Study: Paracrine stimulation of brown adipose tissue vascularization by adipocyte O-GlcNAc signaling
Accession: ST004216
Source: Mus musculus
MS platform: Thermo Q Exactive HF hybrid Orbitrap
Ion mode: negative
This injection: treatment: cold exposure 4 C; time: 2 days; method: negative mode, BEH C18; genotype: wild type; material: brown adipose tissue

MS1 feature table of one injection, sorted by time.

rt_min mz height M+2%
9.11 363.2152 2.4e4 -
9.12 334.2056 1.1e5 -
9.12 661.2766 9.6e4 -
9.12 343.2277 6.5e4 -
9.12 211.1703 3.4e4 -
9.12 183.0097 2.9e4 -
9.13 313.2381 1.6e5 -
9.13 137.0357 2.1e4 -
9.13 381.2255 1.8e4 -
9.14 369.1271 2.5e5 30
9.14 310.7970 1.0e5 -
9.14 311.5433 3.8e4 -
9.14 271.2187 2.9e4 -
9.14 363.1821 2.6e4 -
9.14 464.1332 2.2e4 -
9.14 234.1499 2.2e4 -
9.14 101.9338 2.1e4 -
9.14 431.1696 2.1e4 -
9.14 423.1820 2.1e4 -
9.14 134.8948 1.8e4 -
9.14 343.9944 1.7e4 -
9.14 94.7906 1.6e4 -
9.14 281.2121 1.5e4 -
9.14 509.1137 1.5e4 -
9.14 380.2204 1.4e4 -
9.15 293.2121 3.4e5 2
9.15 77.7935 2.9e5 -
9.15 199.1704 2.6e5 -
9.15 100.9336 1.9e5 -
9.15 183.0102 1.5e5 -
9.15 317.2118 1.4e5 -
9.15 623.3458 1.2e5 8
9.15 77.7942 8.0e4 -
9.15 713.3158 6.4e4 -
9.15 78.0443 5.5e4 -
9.15 305.2125 3.7e4 -
9.15 309.6571 3.5e4 -
9.15 183.0126 3.5e4 -
9.15 312.6908 3.3e4 -
9.15 781.3040 3.0e4 -
